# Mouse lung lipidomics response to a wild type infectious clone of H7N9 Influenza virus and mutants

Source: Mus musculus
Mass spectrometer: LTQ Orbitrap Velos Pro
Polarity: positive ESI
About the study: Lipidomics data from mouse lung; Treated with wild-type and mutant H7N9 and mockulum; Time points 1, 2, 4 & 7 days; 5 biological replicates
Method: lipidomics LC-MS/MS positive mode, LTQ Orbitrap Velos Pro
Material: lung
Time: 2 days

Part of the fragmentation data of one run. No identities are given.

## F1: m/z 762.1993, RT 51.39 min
strong (>30%): 183.996 355.058 357.057 371.087 372.084 373.105 447.141 702.518 703.549 744.559
medium (5-30%): 185.017 266.928 356.060 429.098 430.048 431.146 445.138 446.118 476.332 477.373 478.357 577.577 578.616 579.545 621.564 743.569
weak (<5%): 268.029 268.981 281.175 341.066 342.143 375.119 479.432 505.205 521.174 701.679

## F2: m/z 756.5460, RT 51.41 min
strong (>30%): 696.604 697.526
medium (5-30%): 184.050 572.549 573.547 695.653
weak (<5%): 571.520 698.183

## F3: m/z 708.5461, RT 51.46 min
strong (>30%): 184.073
medium (5-30%): 185.077 186.078
weak (<5%): 125.000

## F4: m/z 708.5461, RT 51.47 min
strong (>30%): 184.026 184.995
medium (5-30%): 186.014

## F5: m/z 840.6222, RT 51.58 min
strong (>30%): 655.559
medium (5-30%): 699.538 782.566
weak (<5%): 822.559

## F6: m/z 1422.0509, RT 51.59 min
strong (>30%): 690.600 732.576 1363.195 1404.064
medium (5-30%): 489.599 639.559 640.367 672.284 676.354 688.649 746.738 783.706 798.711 1221.056 1276.611 1385.888 1404.745
weak (<5%): 674.503 903.659 1239.348

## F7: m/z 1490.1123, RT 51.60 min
strong (>30%): 732.615 758.614
medium (5-30%): 707.616 746.697 772.647 782.677 783.656 784.648 915.669 941.733 1431.177
weak (<5%): 706.622 708.609 733.637 756.603

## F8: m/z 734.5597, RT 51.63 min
strong (>30%): 184.039 185.026
medium (5-30%): 186.014

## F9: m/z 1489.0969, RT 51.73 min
strong (>30%): 706.590 707.615 782.631 783.641
medium (5-30%): 720.677 721.605 732.601 755.608 756.622 757.664 784.699 796.643 797.637 965.694 966.749 967.769 1430.181
weak (<5%): 696.596 733.641 747.655 748.694 754.652 889.695 890.720

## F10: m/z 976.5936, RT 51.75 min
strong (>30%): 917.708 958.645
medium (5-30%): 287.100 292.021 409.304 466.203 480.444 481.290 554.228 592.310 605.566 616.465 620.407 621.815 634.539 636.471 643.591 655.903 690.471 714.298 720.859 736.560 782.707 793.599 806.769 817.654 821.349 887.455 894.671 918.721 959.522
weak (<5%): 251.190 428.061 597.182 672.442 696.757

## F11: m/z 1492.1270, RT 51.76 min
strong (>30%): 732.648 733.645 734.632 758.641 759.645 760.638
medium (5-30%): 746.603 747.651 748.706 772.648 773.658 774.662 1433.267
weak (<5%): 708.692 784.636 785.728 915.846 916.762 917.773 942.779 943.778 1125.699 1126.546 1432.499

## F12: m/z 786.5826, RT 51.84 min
strong (>30%): 184.074 185.077 186.078
medium (5-30%): 164.009 187.081 645.486
weak (<5%): 120.966 125.000 623.504

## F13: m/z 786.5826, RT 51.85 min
strong (>30%): 184.006 184.996 185.971 645.518 743.476
medium (5-30%): 186.981 663.541 727.478
weak (<5%): 744.109 768.641

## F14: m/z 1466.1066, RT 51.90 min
strong (>30%): 732.576 733.585 734.571
medium (5-30%): 746.621 747.594 748.586 916.650
weak (<5%): 917.727 1407.024

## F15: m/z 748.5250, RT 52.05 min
strong (>30%): 388.255
medium (5-30%): 184.051 361.281 688.507 689.501 730.559
weak (<5%): 389.162 607.555

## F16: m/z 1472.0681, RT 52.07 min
strong (>30%): 690.454 732.703 740.758 766.608 782.597 1454.227
medium (5-30%): 572.767 680.637 681.715 706.580 714.671 728.675 734.475 736.639 739.736 746.673 752.792 754.902 767.734 799.385 806.464 814.698 818.816 922.701 923.554 941.742 966.821 976.903 1065.167 1232.988 1283.831 1289.151 1340.007 1413.123
weak (<5%): 704.760 753.704

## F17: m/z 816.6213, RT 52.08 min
strong (>30%): 631.645 675.608 758.691
medium (5-30%): 184.002 629.688 630.647 757.508 798.698
weak (<5%): 632.584 674.987 756.650 797.597

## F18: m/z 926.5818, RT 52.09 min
strong (>30%): 867.585 908.704
medium (5-30%): 311.249 371.343 476.438 478.441 504.425 515.310 526.543 594.551 598.369 610.583 632.097 676.457 686.941 709.598 713.438 718.305 721.528 740.568 742.418 743.586 796.703 799.717 802.818 805.663 808.694 812.366 838.594 839.633 862.797 866.599 882.869 885.015 891.006 917.458

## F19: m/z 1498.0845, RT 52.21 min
strong (>30%): 732.723 740.707 746.573 749.797 766.673 1324.944
medium (5-30%): 496.465 722.703 734.797 736.644 756.695 761.604 762.544 765.541 767.563 772.639 780.467 781.472 782.748 784.111 792.538 915.573 1133.739 1227.998 1314.634 1357.266 1358.532 1394.793 1439.000 1453.336 1462.101 1480.258
weak (<5%): 478.389 702.232 758.641 801.516

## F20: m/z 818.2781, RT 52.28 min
strong (>30%): 281.071 429.172 503.070 676.595 677.559 741.144
medium (5-30%): 184.059 267.059 297.181 341.138 355.094 371.081 445.117 519.262 632.521 633.651 649.601 675.687 740.053 746.687 755.251 758.674 760.587 799.749 800.669
weak (<5%): 221.195 476.418 757.783 759.583 763.864

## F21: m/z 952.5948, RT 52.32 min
strong (>30%): 505.707 633.561 800.706 889.557 893.679 934.684
medium (5-30%): 301.376 333.391 340.988 353.183 353.921 367.397 478.209 514.533 522.961 608.283 622.384 715.639 724.497 734.693 738.469 769.722 775.628 794.838 817.879 822.776 828.898 836.636 842.742 849.767 864.706 894.573 918.418 921.761 935.728 943.832

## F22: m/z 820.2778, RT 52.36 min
strong (>30%): 429.090 505.217 743.220 757.175
medium (5-30%): 184.125 267.146 281.068 282.222 283.147 342.067 355.054 357.096 371.116 372.146 373.153 430.149 431.152 445.078 447.114 503.120 504.161 519.160 520.207 521.077 564.222 674.636 727.102 742.092 760.279 761.565 787.656 801.783 802.539
weak (<5%): 679.653 762.327 780.618

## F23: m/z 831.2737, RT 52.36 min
strong (>30%): 146.982 184.073 647.501 648.506
medium (5-30%): 339.289 625.519 626.523 771.495 772.496
weak (<5%): 95.086 125.000 185.077 489.240

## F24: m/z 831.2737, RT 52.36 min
strong (>30%): 771.530 772.516
medium (5-30%): 647.562 648.555
weak (<5%): 770.602 812.598

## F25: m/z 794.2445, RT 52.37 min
strong (>30%): 505.109 507.150 745.179 759.372
medium (5-30%): 184.037 281.139 281.990 283.004 356.074 357.062 373.210 429.066 431.210 432.066 433.162 446.195 447.202 448.097 449.214 504.096 506.120 523.153 651.640 652.689 653.570 744.324 758.710
weak (<5%): 185.092 372.205 374.146 430.125 503.187 522.218 650.610 735.460 743.028

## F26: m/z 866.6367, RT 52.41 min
strong (>30%): 681.624 807.618 808.700 848.582
medium (5-30%): 184.087 593.644 627.724 650.660 680.531 722.577 725.601 781.615 784.810 790.627 806.623 830.925 849.525
weak (<5%): 284.127 478.545 496.087 551.769 610.550 636.448 642.018 682.574 683.600 690.655 692.610 697.530 713.880 723.520 732.841 742.790 749.371 764.682 821.757

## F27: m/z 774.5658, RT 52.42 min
strong (>30%): 184.040 387.302 388.238 714.535 715.544 756.566
medium (5-30%): 389.237 590.548 591.542 633.558 757.556
weak (<5%): 386.249 478.394 496.357 518.365 716.543

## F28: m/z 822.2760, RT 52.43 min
strong (>30%): 184.070 431.130 505.132 506.319 507.228 745.298 759.245 762.612 763.623 804.663
medium (5-30%): 198.178 281.044 282.105 283.177 356.127 357.138 372.226 373.223 374.158 429.243 430.170 432.174 433.136 446.254 447.152 449.249 503.305 504.214 522.355 523.521 599.662 605.721 637.719 639.601 744.364 803.706

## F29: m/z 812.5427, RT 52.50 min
strong (>30%): 627.594
medium (5-30%): 184.038 185.035 671.582 753.538 769.535
weak (<5%): 186.036 628.248 714.716 794.577

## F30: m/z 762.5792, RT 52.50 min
strong (>30%): 184.074 186.078
medium (5-30%): 120.966 125.000 164.008 185.077 187.081 313.274 621.486
weak (<5%): 127.004 599.504
